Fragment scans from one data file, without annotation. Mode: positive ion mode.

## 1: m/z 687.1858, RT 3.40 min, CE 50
59.912:3 114.067:3 120.081:5 125.924:3 140.126:3 158.845:4 167.056:21 178.227:13 189.038:100 195.772:4 365.828:4 374.062:3 396.041:4 408.169:3 455.250:3 459.229:3 460.444:4 476.185:4 485.466:3 588.616:3

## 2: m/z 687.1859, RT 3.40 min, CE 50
84.088:3 167.056:7 189.038:100 204.980:3 207.049:8 212.198:4 380.040:3 477.055:3 503.889:3 528.768:3 545.712:2

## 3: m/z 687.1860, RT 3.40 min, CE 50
120.081:2 125.971:2 151.955:2 167.057:4 177.008:3 178.225:6 189.038:100 214.268:2 341.395:2 399.279:3 408.348:2 446.192:2 461.008:2 476.912:2 539.240:2 593.760:2

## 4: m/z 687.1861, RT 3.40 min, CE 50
74.908:2 87.883:2 150.904:2 167.056:3 189.038:100 464.205:2 528.422:2 588.341:2 614.645:2 639.787:2 645.693:2 683.128:2

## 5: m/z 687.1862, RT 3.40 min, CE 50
120.081:4 124.051:3 167.056:8 178.229:4 189.038:100 207.050:3 208.882:2 210.197:2 373.440:2

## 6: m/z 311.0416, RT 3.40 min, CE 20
84.960:3 144.992:29 163.003:31 181.064:9 213.124:3 214.127:3 223.014:4 241.025:23 241.985:3 247.039:4 251.009:100 259.035:9 259.995:19 265.036:5 265.159:7 269.020:52 269.980:11 278.006:5 283.047:26 283.170:16 287.990:5 301.057:7

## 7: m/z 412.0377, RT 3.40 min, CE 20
222.044:3 282.980:2 332.081:100 371.053:5 389.063:3 412.038:24

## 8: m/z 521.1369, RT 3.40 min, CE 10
189.038:100 207.049:2 355.088:20

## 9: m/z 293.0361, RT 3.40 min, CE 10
213.079:18 293.036:100

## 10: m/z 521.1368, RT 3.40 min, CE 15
189.039:100 207.049:2 355.089:3

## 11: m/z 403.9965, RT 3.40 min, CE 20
131.986:6 149.996:4 174.992:100 193.002:58 227.966:4 228.123:3 236.996:3 239.012:6 239.150:2 264.007:27 280.002:35 282.018:63 298.012:18 324.040:15

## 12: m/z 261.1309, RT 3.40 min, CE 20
261.131:100

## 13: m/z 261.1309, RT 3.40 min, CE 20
261.131:100

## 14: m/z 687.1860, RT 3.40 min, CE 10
189.038:78 207.049:2 355.087:100 521.136:7

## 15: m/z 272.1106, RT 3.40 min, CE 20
114.066:5 272.111:100

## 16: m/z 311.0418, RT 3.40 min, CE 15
144.992:31 163.003:28 181.064:6 241.025:6 247.039:4 251.009:100 259.996:6 265.036:7 269.020:51 269.980:17 283.047:34 283.170:4 287.990:6 301.058:8

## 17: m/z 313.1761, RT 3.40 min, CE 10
100.076:1 169.134:9 313.176:100

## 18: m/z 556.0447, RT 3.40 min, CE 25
208.029:19 226.039:8 236.024:2 250.040:8 262.039:4 278.034:21 286.039:5 296.045:3 298.039:12 300.055:6 304.050:11 306.029:48 316.049:4 318.066:2 324.039:12 330.030:6 348.040:4 366.051:77 380.012:6 384.061:100 402.072:2 446.007:2

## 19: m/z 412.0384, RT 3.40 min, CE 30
178.054:3 185.013:9 203.023:13 204.034:8 222.044:85 236.092:2 240.055:20 241.025:3 264.969:7 276.055:3 282.980:8 304.086:3 314.070:2 332.081:100 371.053:4

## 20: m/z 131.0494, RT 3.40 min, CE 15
103.054:100 131.049:8

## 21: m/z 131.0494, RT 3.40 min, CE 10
103.054:100 131.049:21

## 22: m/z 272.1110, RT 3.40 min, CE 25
114.066:19 226.069:1 272.111:100

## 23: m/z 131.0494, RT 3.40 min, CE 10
103.054:100 131.049:19

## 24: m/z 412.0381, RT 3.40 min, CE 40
157.018:2 167.002:3 175.028:2 178.054:29 185.012:26 196.065:6 203.023:33 204.034:13 221.033:2 222.044:100 223.014:9 236.092:2 240.055:23 241.025:46 259.035:15 264.969:3 276.055:2 328.047:4 332.081:10 346.057:6 371.052:4 389.062:3

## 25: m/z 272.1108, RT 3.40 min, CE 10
114.066:2 272.111:100

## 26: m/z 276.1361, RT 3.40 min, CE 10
100.112:35 101.115:1 220.074:1 276.136:100

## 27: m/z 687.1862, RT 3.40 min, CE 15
189.038:100 207.049:4 355.088:37

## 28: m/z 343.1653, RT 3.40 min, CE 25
152.031:1 152.107:1 166.086:1 167.031:2 168.065:1 170.042:1 215.016:1 245.149:1 325.155:1 343.165:100

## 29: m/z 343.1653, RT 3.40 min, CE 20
167.031:2 168.065:1 170.042:1 215.016:1 245.149:1 343.165:100

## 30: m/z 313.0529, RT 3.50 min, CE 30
57.068:2 61.038:2 74.005:5 91.053:4 114.065:3 120.010:4 137.020:100 138.023:3 148.005:5 149.022:2 181.010:3 199.020:9 313.052:4

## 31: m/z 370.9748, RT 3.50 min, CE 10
89.060:3 133.086:3 178.226:4 194.081:6 194.117:4 195.005:3 195.028:2 195.085:3 260.938:12 263.023:2 278.948:73 289.002:53 291.018:69 292.996:3 296.959:17 307.013:46 309.029:19 311.007:3 325.023:3 348.004:2 353.017:2 370.974:100

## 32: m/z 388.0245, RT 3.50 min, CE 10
152.071:35 179.015:2 264.030:2 267.008:2 282.040:2 283.000:4 285.017:2 301.010:2 327.039:1 327.991:24 328.013:1 328.103:7 346.002:56 346.963:2 347.031:12 364.013:23 364.973:9 365.041:6 370.023:1 370.077:1 371.228:3 388.025:100

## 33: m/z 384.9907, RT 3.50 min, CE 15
120.966:3 195.076:5 209.080:7 213.124:9 216.952:3 236.996:4 252.098:3 255.007:7 261.991:5 264.007:11 271.012:4 280.002:100 282.017:23 298.013:56 325.046:4 343.964:3 356.067:3 361.975:24 369.993:3

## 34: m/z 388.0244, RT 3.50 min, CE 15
264.030:17 267.006:5 282.040:23 283.000:14 285.016:6 301.011:6 327.992:31 346.002:100 346.961:3 364.013:52 364.972:6 388.024:28

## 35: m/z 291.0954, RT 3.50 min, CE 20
168.102:1 169.105:1 205.009:1 230.995:1 231.029:2 248.901:1 250.000:1 291.095:100

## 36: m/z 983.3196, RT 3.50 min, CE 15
79.095:2 84.097:2 126.055:4 148.060:12 186.076:13 204.087:100 205.022:2 243.905:2 300.108:2 336.129:2 380.120:3 498.185:3 542.171:9 747.107:2 771.301:2 957.753:2

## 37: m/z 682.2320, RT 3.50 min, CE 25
167.057:100 178.228:4 333.107:8 403.728:2

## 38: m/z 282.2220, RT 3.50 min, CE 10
282.096:1 282.222:100

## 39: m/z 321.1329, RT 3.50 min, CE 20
63.933:3 98.984:3 130.940:3 169.993:2 177.099:3 178.225:5 178.987:3 179.014:4 208.002:5 235.171:3 261.108:3 274.978:4 275.027:3 277.097:5 293.038:4 300.872:3 321.132:100

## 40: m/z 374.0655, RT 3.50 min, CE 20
114.066:100 294.109:9 374.066:30

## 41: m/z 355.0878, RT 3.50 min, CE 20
114.066:3 189.038:100 229.118:3 315.048:4 327.049:6 355.092:5

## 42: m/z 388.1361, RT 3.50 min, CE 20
152.071:100 179.014:3 212.092:3 222.007:4 241.025:4 264.030:4 282.041:4 321.051:3 328.103:6 346.002:4 347.031:11 364.010:2 365.041:5

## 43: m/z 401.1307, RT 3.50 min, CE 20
97.028:3 137.046:100 152.071:3 224.092:5 225.074:5 225.096:8 269.974:11 287.985:84 305.996:22 322.060:11 360.052:3

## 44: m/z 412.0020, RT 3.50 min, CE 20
81.034:2 134.061:9 236.128:2 269.975:14 272.016:3 287.986:100 290.046:3 305.996:19 332.047:2 368.012:12 393.991:3 394.063:3 412.003:9

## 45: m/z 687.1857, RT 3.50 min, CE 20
189.039:100 207.049:8 273.977:2 355.089:5

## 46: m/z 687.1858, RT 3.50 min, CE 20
67.906:3 186.998:9 188.068:5 189.038:100 190.042:26 207.049:5 210.114:3 217.766:3 352.369:4 356.090:4 447.034:4 502.373:4 546.074:4 573.647:4 584.701:4

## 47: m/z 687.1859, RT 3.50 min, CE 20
178.226:3 189.039:100 207.049:3 355.089:5 458.933:2 479.934:6

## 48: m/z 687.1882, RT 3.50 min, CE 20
178.227:4 189.038:100 207.049:3 355.089:4

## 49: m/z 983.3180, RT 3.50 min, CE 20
93.098:5 126.055:12 127.115:4 148.060:11 178.215:8 186.077:24 204.087:100 214.065:4 263.076:9 331.064:3 371.805:4 380.119:5 426.415:5 427.492:3 516.519:5 540.073:4 772.335:5 797.365:5 834.471:5 856.224:5 932.894:5 940.428:5

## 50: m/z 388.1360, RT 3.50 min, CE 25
141.019:2 142.061:3 152.071:100 176.001:2 179.014:4 212.092:3 222.007:4 223.015:3 240.018:4 241.025:10 259.036:3 264.030:6 282.041:8 303.040:2 328.104:4 346.000:2 346.023:3 347.030:5

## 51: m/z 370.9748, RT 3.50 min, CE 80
55.054:3 56.965:100 70.065:5 91.054:3 116.966:2 127.007:2 136.075:2 144.981:2 152.986:4 165.994:6 167.002:5 170.996:4 176.107:3 184.005:8 185.012:5 198.992:2

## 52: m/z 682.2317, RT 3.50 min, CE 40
167.057:100

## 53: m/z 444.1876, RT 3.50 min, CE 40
79.055:4 85.029:2 113.023:3 137.060:4 141.019:5 171.081:2 203.107:100 221.118:10 226.001:3 268.155:2

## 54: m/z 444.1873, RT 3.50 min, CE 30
117.085:2 125.024:2 141.018:5 159.029:3 171.088:2 203.107:100 206.066:3 221.118:41 226.001:7 226.999:3 232.134:3 268.013:3 268.117:2 268.154:4 330.089:2 379.140:5

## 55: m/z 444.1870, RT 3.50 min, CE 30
141.018:5 178.227:2 203.107:100 221.117:36 226.001:4 232.133:3 268.011:2 379.140:6

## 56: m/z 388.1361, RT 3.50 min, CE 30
141.019:4 142.061:3 152.071:100 176.001:2 179.014:3 212.092:3 222.008:5 223.014:6 240.018:8 241.025:12 242.010:3 259.035:4 264.030:6 282.040:4

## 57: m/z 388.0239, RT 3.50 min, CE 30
116.997:3 135.008:2 203.997:8 212.092:2 222.008:54 239.995:9 240.018:100 240.979:2 242.010:18 248.035:2 258.006:4 258.029:13 258.989:2 264.030:61 266.046:7 282.040:71 283.000:3 300.051:5 303.980:3 327.993:3 346.002:7 364.014:4

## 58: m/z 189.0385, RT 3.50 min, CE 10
90.017:1 119.002:1 121.973:3 129.015:2 129.102:2 145.017:1 147.025:11 147.952:1 161.052:4 163.028:4 165.036:1 165.963:3 165.982:1 171.065:1 179.063:1 189.038:100

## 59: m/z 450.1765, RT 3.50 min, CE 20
274.144:7 450.176:100

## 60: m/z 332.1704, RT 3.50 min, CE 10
331.150:1 332.170:100

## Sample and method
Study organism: Homo sapiens
Title: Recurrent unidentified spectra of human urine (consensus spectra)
